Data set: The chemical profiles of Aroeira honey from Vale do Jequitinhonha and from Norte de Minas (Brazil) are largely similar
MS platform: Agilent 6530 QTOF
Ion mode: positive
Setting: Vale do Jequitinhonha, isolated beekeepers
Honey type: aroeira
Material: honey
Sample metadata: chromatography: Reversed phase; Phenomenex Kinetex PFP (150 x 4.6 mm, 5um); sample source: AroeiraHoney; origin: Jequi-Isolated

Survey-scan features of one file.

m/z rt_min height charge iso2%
169.009 3.85 1.0e3 - -
117.935 3.85 9.8e2 - -
141.002 3.86 1.9e3 - -
193.932 3.86 1.4e3 - -
226.071 3.86 1.2e3 - -
193.930 3.87 1.7e3 - -
113.000 3.88 1.1e3 - -
275.111 3.89 2.2e3 1 -
166.959 3.89 2.1e3 - -
142.947 3.89 1.2e3 - -
110.956 3.89 1.1e3 - -
316.993 3.90 1.9e3 - -
122.056 3.90 1.4e3 - -
254.997 3.90 1.0e3 - -
255.268 3.91 1.4e3 - -
109.944 3.91 2.2e3 - -
441.803 3.91 1.1e3 - -
273.186 3.91 9.3e2 - -
152.983 3.93 1.3e3 - -
429.241 3.93 1.1e3 - -
113.034 3.94 2.1e3 - -
158.997 3.94 1.1e3 - -
338.344 3.94 1.0e3 - -
329.172 3.95 1.4e3 - -
127.073 3.95 9.4e2 - -
122.949 3.96 1.2e3 - -
140.985 3.96 1.1e3 - -
122.060 3.96 9.8e2 - -
167.997 3.96 9.7e2 - -
124.040 3.96 9.3e2 - -
137.047 3.96 1.9e3 - -
265.026 3.99 1.5e3 - -
217.108 3.99 9.5e2 - -
188.880 4.00 1.0e3 - -
152.071 4.00 9.4e2 - -
152.980 4.01 1.7e3 - -
312.233 4.01 9.4e2 - -
112.955 4.02 1.7e3 - -
100.957 4.02 1.4e3 - -
309.122 4.03 1.0e3 - -
198.931 4.05 1.1e3 - -
140.957 4.06 2.5e3 - -
353.304 4.06 1.4e3 - -
329.083 4.06 1.2e3 - -
157.008 4.06 1.1e3 - -
391.285 4.07 3.0e3 - -
121.029 4.07 2.9e3 - -
122.097 4.07 2.6e3 - -
161.060 4.07 2.4e3 - -
393.298 4.07 2.2e3 1 -
109.944 4.07 2.2e3 - -
273.183 4.07 1.6e3 - -
107.068 4.07 1.3e3 - -
142.950 4.07 9.7e2 - -
245.080 4.07 9.4e2 - -
297.241 4.07 2.1e3 - -
279.160 4.07 1.6e3 - -
111.044 4.07 1.4e3 - -
271.264 4.07 1.1e3 - -
419.314 4.07 1.0e3 - -
129.055 4.07 1.0e3 - -
429.241 4.07 9.2e2 - -
329.171 4.08 1.9e3 1 -
441.298 4.08 1.2e3 - -
329.176 4.09 1.6e3 - -
255.270 4.09 1.1e3 - -
234.910 4.09 1.1e3 - -
179.070 4.10 1.2e3 - -
207.033 4.10 1.0e3 - -
134.893 4.11 2.0e3 - -
303.146 4.11 9.9e2 - -
316.995 4.12 1.7e3 - -
109.101 4.12 1.2e3 - -
116.931 4.12 1.5e3 - -
120.954 4.13 2.7e3 - -
234.151 4.13 1.8e3 - -
110.009 4.13 1.5e3 - -
218.933 4.13 1.1e3 - -
275.107 4.13 1.1e3 - -
161.094 4.14 9.4e2 - -
154.974 4.16 1.0e3 - -
180.976 4.16 1.0e3 - -
392.290 4.17 1.0e3 - -
127.075 4.17 1.0e3 - -
267.060 4.18 1.1e3 - -
113.035 4.18 2.6e3 - -
309.125 4.18 1.3e3 - -
924.013 4.19 9.4e2 - -
116.072 4.20 1.0e3 - -
275.111 4.21 2.1e3 - -
156.981 4.21 1.8e3 - -
122.054 4.21 1.3e3 - -
303.147 4.21 1.2e3 - -
300.146 4.21 9.7e2 - -
282.133 4.22 1.3e3 - -
441.802 4.22 1.1e3 - -
121.029 4.23 3.1e3 - -
122.097 4.23 2.7e3 - -
122.967 4.23 1.9e3 - -
149.061 4.23 1.8e3 - -
